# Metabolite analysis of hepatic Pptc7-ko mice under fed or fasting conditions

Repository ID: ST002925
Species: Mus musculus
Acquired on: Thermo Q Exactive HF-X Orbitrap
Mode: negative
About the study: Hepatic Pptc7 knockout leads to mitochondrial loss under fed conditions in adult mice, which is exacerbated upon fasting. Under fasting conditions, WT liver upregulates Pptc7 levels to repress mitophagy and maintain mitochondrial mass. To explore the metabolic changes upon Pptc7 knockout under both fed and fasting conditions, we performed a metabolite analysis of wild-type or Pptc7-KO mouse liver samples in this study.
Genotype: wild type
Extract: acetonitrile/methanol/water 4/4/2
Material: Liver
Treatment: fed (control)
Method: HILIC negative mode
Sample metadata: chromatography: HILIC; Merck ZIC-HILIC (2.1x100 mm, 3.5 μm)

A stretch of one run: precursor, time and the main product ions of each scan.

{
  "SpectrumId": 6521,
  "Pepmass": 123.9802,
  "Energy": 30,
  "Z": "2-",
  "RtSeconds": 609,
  "ms2": [[106.9798,0.05],[79.9563,1.00]]
}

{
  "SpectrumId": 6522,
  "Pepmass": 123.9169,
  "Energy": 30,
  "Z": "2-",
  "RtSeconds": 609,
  "ms2": [[106.9799,0.04],[79.9563,1.00]]
}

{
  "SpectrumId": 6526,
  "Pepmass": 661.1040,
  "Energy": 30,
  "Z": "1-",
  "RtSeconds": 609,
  "ms2": [[505.4911,0.03],[288.0568,0.22],[287.0636,0.08],[286.0601,1.00],[178.0227,0.03],[168.0131,0.08],[166.0170,0.44],[78.8692,0.03]]
}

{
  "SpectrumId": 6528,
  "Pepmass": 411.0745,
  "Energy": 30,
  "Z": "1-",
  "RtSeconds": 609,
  "ms2": [[286.0601,0.19],[166.0172,1.00],[124.0064,0.03]]
}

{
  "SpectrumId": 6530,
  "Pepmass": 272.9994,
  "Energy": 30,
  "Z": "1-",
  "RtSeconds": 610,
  "ms2": [[254.8721,0.06],[155.1979,0.03],[153.0666,0.04],[126.0101,0.11],[126.0022,0.77],[124.0064,1.00],[116.9276,0.53],[99.9246,0.03]]
}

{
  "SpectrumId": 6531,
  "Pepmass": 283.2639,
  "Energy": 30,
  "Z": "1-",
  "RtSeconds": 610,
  "ms2": [[283.2641,1.00],[124.0064,0.01]]
}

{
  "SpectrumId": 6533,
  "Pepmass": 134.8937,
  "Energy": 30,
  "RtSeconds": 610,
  "ms2": [[134.8937,1.00],[99.9247,0.01],[75.0077,0.04],[59.0127,0.01]]
}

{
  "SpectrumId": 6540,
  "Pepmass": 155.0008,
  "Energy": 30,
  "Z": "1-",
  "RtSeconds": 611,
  "ms2": [[59.0127,1.00]]
}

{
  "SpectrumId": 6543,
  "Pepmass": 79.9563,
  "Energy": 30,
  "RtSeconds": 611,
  "ms2": [[80.0040,0.01],[79.9563,1.00],[79.9101,0.01]]
}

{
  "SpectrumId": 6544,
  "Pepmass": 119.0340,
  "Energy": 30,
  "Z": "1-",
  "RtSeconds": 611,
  "ms2": [[116.0817,0.64],[107.0537,0.49],[103.9104,0.50],[94.0289,0.82],[79.9562,1.00]]
}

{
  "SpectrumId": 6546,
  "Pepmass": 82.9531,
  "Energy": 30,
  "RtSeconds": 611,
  "ms2": [[82.9531,1.00],[66.9581,0.04]]
}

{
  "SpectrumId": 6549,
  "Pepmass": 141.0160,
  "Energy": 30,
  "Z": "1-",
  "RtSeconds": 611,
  "ms2": [[59.0127,1.00]]
}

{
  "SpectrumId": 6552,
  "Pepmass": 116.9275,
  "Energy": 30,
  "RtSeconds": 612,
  "ms2": [[116.9276,1.00],[99.9248,0.10]]
}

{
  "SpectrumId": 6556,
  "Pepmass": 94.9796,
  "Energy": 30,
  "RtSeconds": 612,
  "ms2": [[94.9796,0.38],[76.9690,1.00]]
}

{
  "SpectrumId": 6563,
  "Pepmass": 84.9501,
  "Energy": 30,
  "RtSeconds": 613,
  "ms2": [[84.9501,1.00],[68.9552,0.03]]
}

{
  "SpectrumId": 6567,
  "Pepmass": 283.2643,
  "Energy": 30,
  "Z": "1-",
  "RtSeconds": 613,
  "ms2": [[283.2641,1.00],[201.0249,0.01]]
}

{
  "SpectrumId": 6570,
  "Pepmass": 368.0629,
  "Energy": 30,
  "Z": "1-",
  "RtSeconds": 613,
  "ms2": [[308.0422,0.05],[286.0602,0.22],[248.0083,0.05],[242.0101,0.04],[218.0101,0.37],[199.9994,0.09],[187.9993,0.34],[166.0172,1.00],[124.0064,0.03]]
}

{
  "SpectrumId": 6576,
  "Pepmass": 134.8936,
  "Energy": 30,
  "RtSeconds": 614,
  "ms2": [[134.8937,1.00],[99.9247,0.01],[89.0232,0.01],[75.0077,0.04],[59.0126,0.01]]
}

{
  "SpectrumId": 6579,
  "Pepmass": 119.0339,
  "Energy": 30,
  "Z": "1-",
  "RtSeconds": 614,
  "ms2": [[94.0288,1.00],[72.0552,0.66],[60.8176,0.74],[50.4201,0.69]]
}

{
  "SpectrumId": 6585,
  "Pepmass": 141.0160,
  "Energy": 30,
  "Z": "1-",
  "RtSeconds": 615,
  "ms2": [[141.0198,0.04],[59.0127,1.00]]
}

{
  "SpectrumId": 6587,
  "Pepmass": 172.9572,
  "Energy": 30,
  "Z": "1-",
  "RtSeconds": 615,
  "ms2": [[172.9572,0.14],[154.9466,1.00]]
}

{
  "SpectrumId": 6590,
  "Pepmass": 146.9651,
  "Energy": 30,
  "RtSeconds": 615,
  "ms2": [[61.9872,1.00]]
}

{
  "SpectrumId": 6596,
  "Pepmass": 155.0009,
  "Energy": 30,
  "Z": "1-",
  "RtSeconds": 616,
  "ms2": [[59.0127,1.00]]
}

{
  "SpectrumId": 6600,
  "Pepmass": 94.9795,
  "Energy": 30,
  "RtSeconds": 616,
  "ms2": [[94.9796,0.39],[76.9690,1.00]]
}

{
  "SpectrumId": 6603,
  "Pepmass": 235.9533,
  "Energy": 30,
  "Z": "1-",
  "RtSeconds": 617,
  "ms2": [[61.9872,1.00]]
}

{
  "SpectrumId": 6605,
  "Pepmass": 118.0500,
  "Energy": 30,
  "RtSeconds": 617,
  "ms2": [[118.0499,0.43],[100.9248,0.08],[74.0237,1.00],[72.0080,0.76]]
}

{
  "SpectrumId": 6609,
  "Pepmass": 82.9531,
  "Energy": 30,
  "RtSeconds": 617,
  "ms2": [[82.9531,1.00],[66.9581,0.04]]
}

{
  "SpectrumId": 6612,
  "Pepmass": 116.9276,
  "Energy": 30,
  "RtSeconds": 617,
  "ms2": [[116.9276,1.00],[99.9248,0.10]]
}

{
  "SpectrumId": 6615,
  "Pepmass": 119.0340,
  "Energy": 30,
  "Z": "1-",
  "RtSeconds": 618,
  "ms2": [[100.9806,0.49],[100.1021,0.57],[94.0289,1.00],[79.9562,0.66]]
}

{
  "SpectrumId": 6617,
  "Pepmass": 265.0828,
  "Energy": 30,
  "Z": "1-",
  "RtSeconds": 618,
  "ms2": [[248.0757,0.25],[222.0965,1.00],[178.1060,0.37],[137.0428,0.54],[136.0589,0.14],[136.0394,0.47],[135.0554,0.20],[124.0064,0.65],[66.0875,0.12],[51.9368,0.10]]
}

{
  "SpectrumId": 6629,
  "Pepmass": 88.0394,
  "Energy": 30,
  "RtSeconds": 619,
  "ms2": [[88.0393,1.00],[87.9859,0.01]]
}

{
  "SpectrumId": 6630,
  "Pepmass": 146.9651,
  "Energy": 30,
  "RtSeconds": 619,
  "ms2": [[61.9873,1.00]]
}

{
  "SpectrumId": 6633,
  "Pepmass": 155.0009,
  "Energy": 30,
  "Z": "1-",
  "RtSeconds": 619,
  "ms2": [[59.0127,1.00]]
}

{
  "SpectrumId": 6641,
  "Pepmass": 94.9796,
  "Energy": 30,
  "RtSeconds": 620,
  "ms2": [[94.9796,0.34],[76.9689,1.00]]
}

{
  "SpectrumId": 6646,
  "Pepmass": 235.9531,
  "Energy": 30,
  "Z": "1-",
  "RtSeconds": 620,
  "ms2": [[61.9872,1.00]]
}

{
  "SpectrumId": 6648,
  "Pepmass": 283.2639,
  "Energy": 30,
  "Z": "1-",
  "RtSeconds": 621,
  "ms2": [[283.2640,1.00],[201.0250,0.01]]
}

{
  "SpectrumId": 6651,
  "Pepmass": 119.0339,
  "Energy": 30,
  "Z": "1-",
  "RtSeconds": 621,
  "ms2": [[94.0286,1.00],[91.1050,0.74],[90.8670,0.69],[79.9562,0.72],[62.8862,0.64]]
}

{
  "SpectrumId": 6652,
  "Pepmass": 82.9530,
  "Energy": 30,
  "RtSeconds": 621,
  "ms2": [[82.9531,1.00],[66.9581,0.03]]
}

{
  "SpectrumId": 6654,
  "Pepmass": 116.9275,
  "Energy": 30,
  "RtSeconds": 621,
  "ms2": [[116.9276,1.00],[99.9248,0.10],[74.0237,0.01],[73.0284,0.01]]
}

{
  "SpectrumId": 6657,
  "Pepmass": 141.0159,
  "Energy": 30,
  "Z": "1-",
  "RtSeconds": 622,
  "ms2": [[141.0197,0.05],[59.0127,1.00]]
}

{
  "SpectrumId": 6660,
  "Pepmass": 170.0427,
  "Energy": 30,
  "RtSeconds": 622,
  "ms2": [[88.0393,1.00],[59.0127,0.04]]
}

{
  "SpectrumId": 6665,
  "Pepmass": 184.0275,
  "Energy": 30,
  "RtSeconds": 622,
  "ms2": [[88.0393,1.00]]
}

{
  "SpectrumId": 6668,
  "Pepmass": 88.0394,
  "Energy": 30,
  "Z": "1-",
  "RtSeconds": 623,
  "ms2": [[88.0917,0.01],[88.0393,1.00],[87.9855,0.01]]
}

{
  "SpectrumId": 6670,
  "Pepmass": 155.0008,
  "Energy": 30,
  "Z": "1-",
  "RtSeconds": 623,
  "ms2": [[59.0127,1.00]]
}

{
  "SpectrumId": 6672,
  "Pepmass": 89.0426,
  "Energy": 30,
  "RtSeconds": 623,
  "ms2": [[89.0427,1.00],[87.0077,0.01],[71.0126,0.01]]
}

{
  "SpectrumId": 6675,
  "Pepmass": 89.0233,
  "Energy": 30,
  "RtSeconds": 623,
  "ms2": [[89.0234,1.00],[87.0077,0.02],[72.0159,0.01],[72.0079,0.01],[71.0127,0.03]]
}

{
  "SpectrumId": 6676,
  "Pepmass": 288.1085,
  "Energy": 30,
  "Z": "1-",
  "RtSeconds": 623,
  "ms2": [[271.1013,0.06],[234.9202,0.31],[232.9243,1.00],[214.0794,0.05],[175.0239,0.03],[170.0894,0.04],[127.0055,0.09],[126.0023,0.25],[124.0062,0.07],[74.0238,0.07]]
}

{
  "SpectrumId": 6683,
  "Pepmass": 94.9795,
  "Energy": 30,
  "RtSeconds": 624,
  "ms2": [[94.9797,0.35],[76.9690,1.00]]
}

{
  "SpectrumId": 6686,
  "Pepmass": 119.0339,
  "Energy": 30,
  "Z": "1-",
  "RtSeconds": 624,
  "ms2": [[96.8320,0.65],[94.0288,1.00],[90.3562,0.59],[90.1294,0.52],[61.9872,0.85],[57.4112,0.70],[57.3193,0.56]]
}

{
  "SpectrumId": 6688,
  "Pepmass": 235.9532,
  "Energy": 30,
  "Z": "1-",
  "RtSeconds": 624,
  "ms2": [[61.9872,1.00]]
}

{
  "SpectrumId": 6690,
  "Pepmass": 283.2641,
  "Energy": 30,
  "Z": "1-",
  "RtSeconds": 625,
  "ms2": [[283.2641,1.00],[201.0250,0.01]]
}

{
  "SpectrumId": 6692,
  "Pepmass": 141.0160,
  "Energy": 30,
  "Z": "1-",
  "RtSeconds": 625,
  "ms2": [[141.0198,0.05],[59.0127,1.00]]
}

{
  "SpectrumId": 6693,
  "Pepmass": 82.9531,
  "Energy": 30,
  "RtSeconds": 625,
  "ms2": [[82.9531,1.00],[66.9582,0.04]]
}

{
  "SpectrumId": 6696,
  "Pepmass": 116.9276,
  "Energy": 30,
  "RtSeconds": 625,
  "ms2": [[116.9275,1.00],[99.9247,0.11],[73.0284,0.01]]
}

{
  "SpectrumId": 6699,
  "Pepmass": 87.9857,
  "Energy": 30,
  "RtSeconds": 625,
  "ms2": [[87.9860,1.00],[71.0127,0.37]]
}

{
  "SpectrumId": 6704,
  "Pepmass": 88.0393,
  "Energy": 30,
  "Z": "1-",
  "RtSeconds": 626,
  "ms2": [[88.0394,1.00],[71.0129,0.01]]
}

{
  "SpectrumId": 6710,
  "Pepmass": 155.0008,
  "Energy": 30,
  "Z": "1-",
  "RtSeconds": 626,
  "ms2": [[59.0127,1.00]]
}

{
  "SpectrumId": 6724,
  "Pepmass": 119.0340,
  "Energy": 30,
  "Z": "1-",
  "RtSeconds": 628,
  "ms2": [[101.5756,0.58],[95.6957,0.64],[94.0290,1.00],[82.4840,0.54],[77.5129,0.56],[73.1374,0.63],[64.4374,0.54],[61.2576,0.53],[59.7919,0.55],[54.2317,0.57]]
}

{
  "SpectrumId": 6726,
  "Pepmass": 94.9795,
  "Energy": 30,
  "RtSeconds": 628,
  "ms2": [[94.9796,0.35],[76.9690,1.00]]
}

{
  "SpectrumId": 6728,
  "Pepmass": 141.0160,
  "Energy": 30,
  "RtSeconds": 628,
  "ms2": [[59.0127,1.00]]
}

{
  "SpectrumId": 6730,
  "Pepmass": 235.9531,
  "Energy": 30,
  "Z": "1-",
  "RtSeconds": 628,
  "ms2": [[61.9872,1.00]]
}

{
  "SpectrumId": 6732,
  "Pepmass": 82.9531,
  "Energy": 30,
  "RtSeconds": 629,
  "ms2": [[82.9531,1.00],[66.9581,0.04]]
}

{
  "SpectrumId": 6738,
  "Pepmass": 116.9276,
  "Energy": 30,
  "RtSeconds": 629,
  "ms2": [[116.9275,1.00],[99.9248,0.10],[99.0079,0.01],[73.0285,0.06]]
}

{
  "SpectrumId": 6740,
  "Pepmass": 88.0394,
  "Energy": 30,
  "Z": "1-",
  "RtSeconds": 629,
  "ms2": [[88.0944,0.01],[88.0915,0.01],[88.0393,1.00],[87.9858,0.01]]
}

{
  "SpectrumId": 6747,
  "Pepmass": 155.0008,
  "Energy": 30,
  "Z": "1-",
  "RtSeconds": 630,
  "ms2": [[59.0127,1.00]]
}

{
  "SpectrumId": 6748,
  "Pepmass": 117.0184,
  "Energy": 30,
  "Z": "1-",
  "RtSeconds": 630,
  "ms2": [[117.0183,0.34],[99.9247,0.26],[99.0077,0.11],[73.0284,1.00]]
}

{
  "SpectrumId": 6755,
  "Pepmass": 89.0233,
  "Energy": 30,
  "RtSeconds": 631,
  "ms2": [[89.0234,1.00],[87.0078,0.02],[85.8839,0.01],[71.0128,0.03]]
}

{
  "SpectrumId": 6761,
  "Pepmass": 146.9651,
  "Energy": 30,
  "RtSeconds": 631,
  "ms2": [[61.9872,1.00]]
}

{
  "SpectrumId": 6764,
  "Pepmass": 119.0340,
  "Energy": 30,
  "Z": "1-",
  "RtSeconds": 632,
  "ms2": [[109.8090,1.00],[107.6597,0.82],[106.7329,0.88],[99.4789,0.82],[97.6574,0.93],[94.0288,0.93],[54.1119,0.81]]
}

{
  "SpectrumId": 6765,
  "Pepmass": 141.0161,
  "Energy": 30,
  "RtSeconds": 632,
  "ms2": [[59.0127,1.00]]
}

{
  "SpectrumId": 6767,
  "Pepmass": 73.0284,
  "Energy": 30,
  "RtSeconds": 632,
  "ms2": [[73.0702,0.01],[73.0676,0.01],[73.0284,1.00],[72.9921,0.02],[72.9881,0.02]]
}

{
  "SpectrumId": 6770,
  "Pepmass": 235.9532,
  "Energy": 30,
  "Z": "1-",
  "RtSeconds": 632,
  "ms2": [[61.9873,1.00]]
}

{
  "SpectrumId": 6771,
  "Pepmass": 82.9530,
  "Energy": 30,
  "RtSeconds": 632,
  "ms2": [[82.9531,1.00],[66.9581,0.04]]
}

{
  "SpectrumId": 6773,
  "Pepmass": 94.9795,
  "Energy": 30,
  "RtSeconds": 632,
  "ms2": [[94.9796,0.34],[76.9690,1.00]]
}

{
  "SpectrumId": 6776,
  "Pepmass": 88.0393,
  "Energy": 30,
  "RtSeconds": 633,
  "ms2": [[88.0394,1.00],[71.0127,0.01]]
}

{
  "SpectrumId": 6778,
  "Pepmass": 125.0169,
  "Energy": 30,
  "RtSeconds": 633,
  "ms2": [[125.0171,0.52],[98.0060,1.00],[57.9746,0.03]]
}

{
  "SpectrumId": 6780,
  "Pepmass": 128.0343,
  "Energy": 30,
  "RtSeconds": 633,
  "ms2": [[128.0344,1.00],[101.0052,0.01],[84.8785,0.01],[84.0445,0.01],[82.0288,0.02]]
}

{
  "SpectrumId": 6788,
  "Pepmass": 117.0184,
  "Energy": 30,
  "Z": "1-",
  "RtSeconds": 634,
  "ms2": [[117.0183,0.32],[99.0077,0.09],[73.0284,1.00]]
}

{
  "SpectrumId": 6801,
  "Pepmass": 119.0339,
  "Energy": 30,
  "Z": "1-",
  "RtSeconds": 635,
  "ms2": [[111.5090,0.76],[110.8782,0.61],[94.0288,1.00],[59.7220,0.63],[52.8021,0.65],[51.7543,0.72]]
}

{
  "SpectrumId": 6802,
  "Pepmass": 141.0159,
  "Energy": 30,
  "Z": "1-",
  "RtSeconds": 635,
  "ms2": [[141.0194,0.05],[59.0127,1.00]]
}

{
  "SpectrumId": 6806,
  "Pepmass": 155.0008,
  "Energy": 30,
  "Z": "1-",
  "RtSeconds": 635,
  "ms2": [[59.0127,1.00]]
}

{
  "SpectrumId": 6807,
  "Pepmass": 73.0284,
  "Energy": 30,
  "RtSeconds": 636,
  "ms2": [[73.0699,0.01],[73.0284,1.00],[72.9920,0.01],[72.9881,0.02]]
}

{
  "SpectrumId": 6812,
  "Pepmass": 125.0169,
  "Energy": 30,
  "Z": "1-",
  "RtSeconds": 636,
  "ms2": [[125.0168,0.48],[98.0059,1.00],[57.9745,0.04]]
}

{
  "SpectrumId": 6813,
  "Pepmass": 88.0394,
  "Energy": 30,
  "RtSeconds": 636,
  "ms2": [[88.0943,0.01],[88.0394,1.00],[87.9863,0.01]]
}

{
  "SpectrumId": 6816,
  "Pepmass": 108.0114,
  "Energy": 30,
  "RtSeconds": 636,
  "ms2": [[108.0115,0.09],[64.9692,0.12],[63.9613,1.00]]
}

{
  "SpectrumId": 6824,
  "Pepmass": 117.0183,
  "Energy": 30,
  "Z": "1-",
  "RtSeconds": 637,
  "ms2": [[117.0183,0.30],[99.0077,0.08],[73.0284,1.00]]
}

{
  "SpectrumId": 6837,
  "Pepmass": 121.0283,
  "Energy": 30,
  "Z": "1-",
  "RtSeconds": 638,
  "ms2": [[121.0285,1.00],[95.0392,0.03],[94.0287,0.07],[79.9562,0.07],[62.9976,0.03]]
}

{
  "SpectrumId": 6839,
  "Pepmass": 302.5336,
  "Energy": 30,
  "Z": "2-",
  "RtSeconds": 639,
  "ms2": [[563.0690,0.09],[380.0154,0.08],[341.9783,0.08],[282.0383,0.44],[272.9568,0.16],[176.9351,0.09],[158.9245,0.22],[111.0190,1.00],[96.9686,0.19],[78.9580,0.25]]
}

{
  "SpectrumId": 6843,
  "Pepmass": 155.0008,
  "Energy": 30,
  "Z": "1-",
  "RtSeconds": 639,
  "ms2": [[59.0127,1.00]]
}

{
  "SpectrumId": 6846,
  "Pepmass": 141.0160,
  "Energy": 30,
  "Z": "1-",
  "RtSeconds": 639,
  "ms2": [[59.0127,1.00]]
}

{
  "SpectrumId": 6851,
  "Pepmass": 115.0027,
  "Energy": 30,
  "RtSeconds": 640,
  "ms2": [[115.0026,0.17],[96.8805,0.03],[71.0127,1.00]]
}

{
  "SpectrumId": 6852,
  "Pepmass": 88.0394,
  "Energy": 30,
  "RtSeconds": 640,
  "ms2": [[88.0946,0.01],[88.0912,0.01],[88.0394,1.00],[87.9861,0.02]]
}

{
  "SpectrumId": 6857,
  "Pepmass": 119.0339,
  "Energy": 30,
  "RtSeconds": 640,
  "ms2": [[101.9343,0.27],[97.0438,0.29],[85.8856,0.32],[59.0127,1.00],[58.0686,0.27]]
}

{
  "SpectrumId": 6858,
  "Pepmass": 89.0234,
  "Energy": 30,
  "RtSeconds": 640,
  "ms2": [[89.0234,1.00],[87.0076,0.02],[71.0128,0.03],[56.9694,0.01]]
}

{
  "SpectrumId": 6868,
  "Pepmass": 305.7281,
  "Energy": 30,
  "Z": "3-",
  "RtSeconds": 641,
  "ms2": [[272.0887,0.53],[254.0780,0.46],[210.0878,0.37],[179.0455,0.35],[177.0332,0.14],[160.0066,0.34],[146.0450,0.11],[143.0453,1.00],[128.0344,0.71],[74.0237,0.13]]
}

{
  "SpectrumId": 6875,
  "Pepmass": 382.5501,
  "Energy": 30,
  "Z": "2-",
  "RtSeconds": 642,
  "ms2": [[419.0448,0.13],[357.0889,0.16],[346.0555,0.06],[339.0783,0.15],[272.9569,0.07],[211.0008,0.09],[158.9245,0.08],[134.0462,0.47],[96.9686,0.08],[78.9580,1.00]]
}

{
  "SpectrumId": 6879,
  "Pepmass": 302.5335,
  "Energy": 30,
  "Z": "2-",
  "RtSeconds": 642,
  "ms2": [[563.0677,0.09],[380.0160,0.08],[341.9787,0.08],[282.0384,0.42],[272.9572,0.18],[176.9352,0.07],[158.9245,0.21],[111.0190,1.00],[96.9686,0.20],[78.9580,0.28]]
}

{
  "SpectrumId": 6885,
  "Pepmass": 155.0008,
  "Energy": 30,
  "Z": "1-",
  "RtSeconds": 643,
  "ms2": [[59.0128,1.00]]
}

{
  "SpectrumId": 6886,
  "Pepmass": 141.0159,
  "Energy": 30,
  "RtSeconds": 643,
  "ms2": [[59.0127,1.00]]
}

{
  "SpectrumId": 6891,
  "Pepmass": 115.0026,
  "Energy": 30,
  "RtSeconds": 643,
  "ms2": [[115.0027,0.16],[72.9567,0.03],[71.0128,1.00]]
}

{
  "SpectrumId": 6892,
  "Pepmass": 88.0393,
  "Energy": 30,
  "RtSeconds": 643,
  "ms2": [[88.0394,1.00],[71.0127,0.01]]
}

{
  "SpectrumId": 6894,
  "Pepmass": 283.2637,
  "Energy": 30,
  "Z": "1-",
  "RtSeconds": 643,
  "ms2": [[283.2641,1.00]]
}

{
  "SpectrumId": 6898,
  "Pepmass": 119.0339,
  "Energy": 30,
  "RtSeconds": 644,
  "ms2": [[117.0437,0.21],[73.0284,0.25],[59.0127,1.00]]
}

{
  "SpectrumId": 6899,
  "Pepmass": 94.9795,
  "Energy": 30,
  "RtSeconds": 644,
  "ms2": [[94.9797,0.43],[76.9690,1.00]]
}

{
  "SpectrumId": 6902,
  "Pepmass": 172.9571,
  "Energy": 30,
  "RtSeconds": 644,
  "ms2": [[172.9572,0.14],[154.9465,1.00]]
}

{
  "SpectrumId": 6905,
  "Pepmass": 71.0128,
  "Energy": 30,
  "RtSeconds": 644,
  "ms2": [[71.0128,1.00],[53.0021,0.01]]
}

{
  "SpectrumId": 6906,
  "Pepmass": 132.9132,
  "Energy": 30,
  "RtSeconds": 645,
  "ms2": [[115.0027,1.00]]
}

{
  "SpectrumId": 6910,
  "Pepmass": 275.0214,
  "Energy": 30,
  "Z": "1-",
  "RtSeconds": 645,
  "ms2": [[275.0215,1.00],[159.0099,0.77],[115.0027,0.17]]
}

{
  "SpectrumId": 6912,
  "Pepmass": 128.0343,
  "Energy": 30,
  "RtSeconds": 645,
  "ms2": [[128.0343,1.00],[85.0281,0.01],[82.0288,0.02],[72.9972,0.01],[71.0798,0.01],[51.9269,0.01]]
}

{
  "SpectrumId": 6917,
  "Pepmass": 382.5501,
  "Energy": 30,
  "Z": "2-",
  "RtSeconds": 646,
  "ms2": [[419.0447,0.14],[408.0115,0.07],[357.0889,0.14],[339.0782,0.16],[272.9567,0.07],[211.0007,0.09],[158.9245,0.08],[134.0462,0.49],[96.9686,0.06],[78.9580,1.00]]
}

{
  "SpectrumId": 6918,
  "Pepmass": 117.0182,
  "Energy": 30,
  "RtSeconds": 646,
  "ms2": [[117.0183,0.33],[99.9247,0.04],[99.0077,0.11],[73.0284,1.00]]
}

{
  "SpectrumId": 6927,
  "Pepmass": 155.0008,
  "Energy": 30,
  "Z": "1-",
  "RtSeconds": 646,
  "ms2": [[59.0127,1.00]]
}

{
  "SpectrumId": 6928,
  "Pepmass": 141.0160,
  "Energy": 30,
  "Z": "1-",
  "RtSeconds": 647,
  "ms2": [[107.2873,0.03],[59.0127,1.00]]
}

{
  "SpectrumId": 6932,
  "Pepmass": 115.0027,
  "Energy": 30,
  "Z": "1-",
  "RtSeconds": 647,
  "ms2": [[115.0027,0.14],[71.0127,1.00]]
}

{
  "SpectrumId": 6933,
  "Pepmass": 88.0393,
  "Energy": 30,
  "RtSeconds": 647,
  "ms2": [[88.0394,1.00],[71.0127,0.01]]
}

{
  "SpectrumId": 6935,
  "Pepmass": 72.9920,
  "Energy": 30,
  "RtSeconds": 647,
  "ms2": [[73.0285,0.69],[72.9921,1.00],[72.9517,0.01]]
}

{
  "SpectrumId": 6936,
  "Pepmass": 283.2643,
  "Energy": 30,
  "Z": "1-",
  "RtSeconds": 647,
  "ms2": [[283.2642,1.00]]
}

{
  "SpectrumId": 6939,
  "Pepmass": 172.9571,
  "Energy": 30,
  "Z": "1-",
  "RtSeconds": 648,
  "ms2": [[172.9572,0.14],[154.9465,1.00]]
}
